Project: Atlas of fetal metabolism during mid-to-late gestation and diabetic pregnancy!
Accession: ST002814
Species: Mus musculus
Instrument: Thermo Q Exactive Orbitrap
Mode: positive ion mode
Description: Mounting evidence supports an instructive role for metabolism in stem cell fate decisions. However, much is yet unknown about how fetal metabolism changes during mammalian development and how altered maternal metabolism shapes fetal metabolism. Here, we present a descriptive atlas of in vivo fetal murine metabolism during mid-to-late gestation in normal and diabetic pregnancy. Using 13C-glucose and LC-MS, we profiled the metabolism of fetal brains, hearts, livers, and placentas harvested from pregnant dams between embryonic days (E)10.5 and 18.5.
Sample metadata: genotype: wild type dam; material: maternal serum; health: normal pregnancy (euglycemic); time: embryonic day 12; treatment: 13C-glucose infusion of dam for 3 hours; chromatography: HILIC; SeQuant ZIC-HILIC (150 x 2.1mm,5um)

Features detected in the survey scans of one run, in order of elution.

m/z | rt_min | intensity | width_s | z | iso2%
302.1198 | 5.05 | 2.3e4 | 19 | - | -
416.0266 | 5.05 | 2.3e4 | 19 | - | -
276.0791 | 5.05 | 1.8e4 | 25 | - | -
282.1445 | 5.05 | 1.7e4 | 18 | - | -
118.0737 | 5.10 | 2.7e5 | 12 | - | -
134.1337 | 5.10 | 1.4e5 | 22 | - | -
118.0654 | 5.10 | 1.3e5 | 25 | - | -
134.0755 | 5.10 | 1.1e5 | 15 | - | -
205.0176 | 5.10 | 1.0e5 | 15 | - | -
205.0886 | 5.10 | 9.5e4 | 12 | - | -
205.0666 | 5.10 | 8.6e4 | 22 | - | -
205.1301 | 5.10 | 8.3e4 | 18 | - | -
223.1280 | 5.10 | 7.9e4 | 31 | - | -
308.1592 | 5.10 | 6.8e4 | 18 | - | -
375.2013 | 5.10 | 6.7e4 | 18 | - | -
674.2114 | 5.10 | 6.6e4 | 40 | 1 | -
188.0015 | 5.10 | 5.1e4 | 25 | - | -
75.1336 | 5.10 | 4.8e4 | 25 | - | -
172.0600 | 5.10 | 4.6e4 | 28 | - | -
473.1762 | 5.10 | 4.3e4 | 18 | - | -
176.1277 | 5.10 | 3.5e4 | 59 | - | -
155.0534 | 5.10 | 3.1e4 | 12 | - | -
150.0831 | 5.10 | 3.0e4 | 18 | - | -
144.0804 | 5.15 | 2.3e5 | 28 | 1 | -
119.0160 | 5.15 | 2.0e5 | 25 | - | -
136.0423 | 5.15 | 1.8e5 | 22 | - | -
159.0911 | 5.15 | 1.8e5 | 25 | - | -
134.1576 | 5.15 | 1.2e5 | 22 | - | -
170.0595 | 5.15 | 1.1e5 | 25 | - | -
132.0806 | 5.15 | 9.1e4 | 28 | - | -
206.0941 | 5.15 | 8.7e4 | 22 | - | -
443.2273 | 5.15 | 6.3e4 | 22 | - | -
143.0723 | 5.15 | 3.9e4 | 25 | - | -
281.1414 | 5.15 | 3.3e4 | 34 | - | -
173.1280 | 5.15 | 3.2e4 | 37 | - | -
117.0564 | 5.15 | 2.7e4 | 22 | - | -
116.1070 | 5.20 | 3.1e5 | 31 | - | -
363.1649 | 5.20 | 1.9e5 | 18 | - | -
132.0653 | 5.20 | 1.8e5 | 19 | - | -
205.0635 | 5.20 | 1.4e5 | 21 | - | -
205.1764 | 5.20 | 1.1e5 | 28 | - | -
280.1381 | 5.20 | 9.4e4 | 43 | - | -
205.0212 | 5.20 | 9.4e4 | 12 | - | -
150.0372 | 5.20 | 8.8e4 | 15 | - | -
129.0657 | 5.20 | 7.8e4 | 25 | - | -
218.1128 | 5.20 | 7.7e4 | 25 | - | -
308.1263 | 5.20 | 7.6e4 | 18 | - | -
290.1700 | 5.20 | 6.0e4 | 15 | - | -
98.0966 | 5.20 | 5.7e4 | 28 | - | -
188.0416 | 5.20 | 5.3e4 | 25 | - | -
538.0940 | 5.20 | 3.7e4 | 37 | - | -
178.1069 | 5.20 | 3.6e4 | 25 | - | -
310.1485 | 5.20 | 3.5e4 | 21 | - | -
426.1854 | 5.20 | 3.3e4 | 12 | - | -
427.1226 | 5.20 | 3.2e4 | 15 | - | -
138.0717 | 5.20 | 2.9e4 | 21 | - | -
205.0812 | 5.20 | 2.8e4 | 25 | - | -
106.0863 | 5.20 | 2.4e4 | 50 | - | -
351.1652 | 5.20 | 2.2e4 | 12 | - | -
138.0111 | 5.20 | 2.1e4 | 15 | - | -
147.0760 | 5.26 | 3.0e5 | 25 | 1 | -
114.0550 | 5.26 | 1.7e5 | 25 | - | -
134.0999 | 5.26 | 1.7e5 | 21 | - | -
134.1589 | 5.26 | 1.5e5 | 22 | - | -
774.2437 | 5.26 | 1.3e5 | 25 | 1 | -
134.1226 | 5.26 | 1.0e5 | 31 | - | -
134.1216 | 5.26 | 9.4e4 | 22 | - | -
133.0717 | 5.26 | 8.3e4 | 28 | - | -
509.1143 | 5.26 | 6.6e4 | 21 | - | -
367.1492 | 5.26 | 6.4e4 | 25 | 1 | -
146.0266 | 5.26 | 5.7e4 | 113 | - | -
162.1119 | 5.26 | 5.1e4 | 46 | - | -
262.1387 | 5.26 | 4.0e4 | 15 | - | -
428.0794 | 5.26 | 3.4e4 | 12 | - | -
199.0630 | 5.26 | 3.4e4 | 19 | - | -
181.0579 | 5.26 | 3.2e4 | 25 | - | -
342.1471 | 5.26 | 2.8e4 | 12 | - | -
619.1829 | 5.26 | 2.6e4 | 69 | - | -
177.0688 | 5.26 | 1.8e4 | 22 | - | -
131.0813 | 5.31 | 2.7e5 | 25 | - | -
261.0837 | 5.31 | 1.8e5 | 22 | - | -
839.2036 | 5.31 | 1.8e5 | 37 | 1 | -
137.0805 | 5.31 | 1.7e5 | 28 | - | -
201.1264 | 5.31 | 1.4e5 | 15 | - | -
483.1177 | 5.31 | 1.3e5 | 19 | 1 | -
157.0604 | 5.31 | 1.3e5 | 28 | - | -
261.1435 | 5.31 | 1.3e5 | 28 | - | -
134.1357 | 5.31 | 1.0e5 | 22 | - | -
336.0864 | 5.31 | 9.2e4 | 15 | - | -
212.1306 | 5.31 | 8.9e4 | 37 | - | -
135.1144 | 5.31 | 4.5e4 | 31 | - | -
616.2261 | 5.31 | 4.0e4 | 22 | - | -
205.1174 | 5.31 | 3.7e4 | 19 | - | -
220.1173 | 5.31 | 3.1e4 | 34 | - | -
316.1606 | 5.31 | 2.8e4 | 90 | - | -
410.1226 | 5.31 | 2.6e4 | 12 | - | -
571.0582 | 5.31 | 2.5e4 | 19 | - | -
782.5662 | 5.31 | 2.4e4 | 25 | - | -
276.1431 | 5.31 | 2.4e4 | 28 | - | -
156.1016 | 5.31 | 2.1e4 | 25 | - | -
141.0906 | 5.31 | 1.6e4 | 59 | - | -
239.0073 | 5.36 | 2.7e5 | 31 | - | -
371.1563 | 5.36 | 2.3e5 | 24 | 1 | -
204.1331 | 5.36 | 2.1e5 | 21 | - | -
201.0204 | 5.36 | 1.7e5 | 21 | - | -
222.0965 | 5.36 | 1.4e5 | 37 | - | -
200.9769 | 5.36 | 1.3e5 | 18 | - | -
232.0937 | 5.36 | 1.3e5 | 18 | - | -
119.0702 | 5.36 | 1.1e5 | 24 | - | -
613.1709 | 5.36 | 1.1e5 | 18 | - | -
201.0858 | 5.36 | 1.0e5 | 34 | - | -
147.1124 | 5.36 | 9.9e4 | 37 | - | -
400.2427 | 5.36 | 8.5e4 | 132 | - | -
82.9891 | 5.36 | 5.9e4 | 24 | - | -
165.0306 | 5.36 | 5.8e4 | 24 | - | -
295.1278 | 5.36 | 5.6e4 | 25 | - | -
244.0743 | 5.36 | 5.4e4 | 21 | - | -
382.0914 | 5.36 | 5.4e4 | 21 | - | -
487.0585 | 5.36 | 4.8e4 | 15 | - | -
634.1648 | 5.36 | 4.7e4 | 21 | - | -
313.1745 | 5.36 | 4.7e4 | 43 | - | -
450.0945 | 5.36 | 4.7e4 | 34 | - | -
854.1746 | 5.36 | 4.6e4 | 34 | 1 | -
276.0838 | 5.36 | 4.6e4 | 18 | - | -
287.0144 | 5.36 | 4.3e4 | 24 | - | -
430.0670 | 5.36 | 4.2e4 | 21 | - | -
461.0333 | 5.36 | 4.1e4 | 28 | - | -
370.1626 | 5.36 | 4.0e4 | 15 | - | -
661.0775 | 5.36 | 3.7e4 | 21 | - | -
447.0373 | 5.36 | 3.2e4 | 18 | - | -
182.0477 | 5.36 | 2.9e4 | 19 | - | -
380.1301 | 5.36 | 2.9e4 | 15 | - | -
691.1481 | 5.36 | 2.8e4 | 12 | - | -
174.0756 | 5.36 | 2.8e4 | 28 | - | -
217.1540 | 5.36 | 2.7e4 | 49 | - | -
266.1226 | 5.36 | 2.7e4 | 31 | - | -
183.0414 | 5.36 | 2.7e4 | 15 | - | -
444.1361 | 5.41 | 2.5e5 | 21 | 1 | -
279.0286 | 5.41 | 2.4e5 | 24 | - | -
645.1038 | 5.41 | 2.0e5 | 28 | 1 | -
623.1221 | 5.41 | 1.8e5 | 18 | 1 | -
431.0632 | 5.41 | 1.7e5 | 24 | 1 | -
188.1275 | 5.41 | 1.7e5 | 28 | - | -
409.0815 | 5.41 | 1.6e5 | 18 | - | -
631.1077 | 5.41 | 1.2e5 | 21 | - | -
439.0514 | 5.41 | 1.2e5 | 24 | - | -
501.0547 | 5.41 | 1.1e5 | 24 | - | -
412.1385 | 5.41 | 8.2e4 | 18 | - | -
322.0513 | 5.41 | 7.9e4 | 24 | - | -
509.0405 | 5.41 | 7.5e4 | 24 | - | -
276.1949 | 5.41 | 7.5e4 | 132 | - | -
101.0599 | 5.41 | 6.1e4 | 24 | - | -
653.0896 | 5.41 | 5.8e4 | 25 | - | -
527.0510 | 5.41 | 5.5e4 | 28 | - | -
408.0863 | 5.41 | 5.1e4 | 18 | - | -
443.0521 | 5.41 | 4.9e4 | 15 | - | -
90.6904 | 5.41 | 4.7e4 | 25 | - | -
213.1226 | 5.41 | 4.7e4 | 84 | - | -
293.0967 | 5.41 | 4.6e4 | 25 | - | -
469.0483 | 5.41 | 4.6e4 | 15 | - | -
194.0477 | 5.41 | 4.4e4 | 28 | - | -
246.1092 | 5.41 | 4.4e4 | 15 | - | -
483.0448 | 5.41 | 3.8e4 | 18 | - | -
630.1111 | 5.41 | 3.8e4 | 15 | - | -
512.1449 | 5.41 | 3.2e4 | 15 | - | -
836.2050 | 5.41 | 3.0e4 | 31 | - | -
192.0862 | 5.41 | 2.7e4 | 21 | - | -
278.2469 | 5.41 | 2.6e4 | 47 | - | -
321.0553 | 5.41 | 2.5e4 | 15 | - | -
807.5698 | 5.41 | 2.3e4 | 31 | - | -
759.5690 | 5.41 | 2.1e4 | 31 | - | -
786.5972 | 5.41 | 2.0e4 | 31 | - | -
72.0812 | 5.46 | 2.3e5 | 9 | - | -
212.0600 | 5.46 | 1.6e5 | 43 | - | -
212.0117 | 5.46 | 1.3e5 | 31 | - | -
526.1602 | 5.46 | 1.2e5 | 15 | - | -
445.0594 | 5.46 | 1.1e5 | 34 | - | -
185.1644 | 5.46 | 9.2e4 | 25 | - | -
814.2238 | 5.46 | 6.8e4 | 28 | 1 | -
201.1299 | 5.46 | 6.2e4 | 15 | - | -
656.1450 | 5.46 | 4.2e4 | 31 | - | -
317.9798 | 5.46 | 4.2e4 | 15 | - | -
642.1506 | 5.46 | 3.8e4 | 18 | - | -
455.1788 | 5.46 | 3.8e4 | 28 | - | -
359.1832 | 5.46 | 3.6e4 | 28 | - | -
639.0939 | 5.46 | 2.8e4 | 12 | - | -
919.2813 | 5.46 | 2.7e4 | 21 | - | -
512.0976 | 5.46 | 2.6e4 | 34 | - | -
263.1228 | 5.46 | 2.5e4 | 25 | - | -
145.0967 | 5.46 | 2.5e4 | 28 | - | -
217.1792 | 5.46 | 1.9e4 | 37 | - | -
316.9845 | 5.46 | 1.9e4 | 21 | - | -
434.3329 | 5.46 | 1.8e4 | 19 | - | -
264.0598 | 5.46 | 1.7e4 | 21 | - | -
93.1328 | 5.46 | 1.7e4 | 24 | - | -
182.1018 | 5.51 | 1.3e5 | 25 | - | -
518.1746 | 5.51 | 8.2e4 | 15 | - | -
168.0650 | 5.51 | 2.9e4 | 43 | - | -
201.0917 | 5.51 | 2.6e4 | 18 | - | -
201.0131 | 5.51 | 2.6e4 | 21 | - | -
